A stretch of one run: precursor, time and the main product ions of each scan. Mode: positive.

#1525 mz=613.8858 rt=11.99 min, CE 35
**MAIN PEAKS, >10%** 271.249 344.205 376.126 381.034 385.346 408.340 457.030 460.073 467.210 468.138 495.406 516.042 524.339 541.490 595.378 596.660 597.877
**OTHER PEAKS, <10%** 521.240

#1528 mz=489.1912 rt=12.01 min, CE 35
**MAIN PEAKS, >10%** 147.942

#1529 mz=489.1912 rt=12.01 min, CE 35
**MAIN PEAKS, >10%** 147.067 148.007 149.031
**OTHER PEAKS, <10%** 344.087 344.960 472.796 473.978

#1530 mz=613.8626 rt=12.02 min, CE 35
**MAIN PEAKS, >10%** 213.057 243.100 271.045 353.981 363.316 418.052 424.123 466.342 467.081 467.963 481.104 484.091 493.011 515.398 516.506 521.882 552.895 595.161

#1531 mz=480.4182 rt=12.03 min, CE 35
**MAIN PEAKS, >10%** 296.159 300.035 331.223 332.367 333.235 394.939 462.435

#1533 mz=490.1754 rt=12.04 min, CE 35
**MAIN PEAKS, >10%** 147.939

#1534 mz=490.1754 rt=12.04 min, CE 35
**MAIN PEAKS, >10%** 147.932
**OTHER PEAKS, <10%** 183.037

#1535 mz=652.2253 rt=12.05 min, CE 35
**MAIN PEAKS, >10%** 271.017 306.908 325.066 342.885 471.933 485.995 486.998 504.953 634.189
**OTHER PEAKS, <10%** 253.033 322.971 340.056 402.939 468.873 519.784

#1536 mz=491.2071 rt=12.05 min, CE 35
**MAIN PEAKS, >10%** 146.961 147.968 149.076 418.879
**OTHER PEAKS, <10%** 163.185 246.220 270.970 344.079 362.172 393.050 447.219 473.267

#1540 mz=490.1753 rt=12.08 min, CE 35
**MAIN PEAKS, >10%** 147.951
**OTHER PEAKS, <10%** 182.986

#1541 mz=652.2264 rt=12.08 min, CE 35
**MAIN PEAKS, >10%** 288.135 289.029 324.221 324.926 343.030 472.063 486.131 486.814 504.773 634.135
**OTHER PEAKS, <10%** 271.007 306.771 310.145 342.206 385.168 451.067 468.710 484.939 532.044 615.208

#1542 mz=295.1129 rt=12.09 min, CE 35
**MAIN PEAKS, >10%** 141.985 144.104 148.004 259.177 277.054
**OTHER PEAKS, <10%** 219.037 234.841 249.049 266.944

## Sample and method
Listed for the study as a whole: Petroselinum crispum, blank sample
Mass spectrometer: LTQ-FT (Thermo Fisher Scientific)
Sample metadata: cultivar: Paramount; organism: Petroselinum crispum; tissue: shoot; treatment: greenhouse grown
Dataset: LC-MS analysis of parsley
Accession: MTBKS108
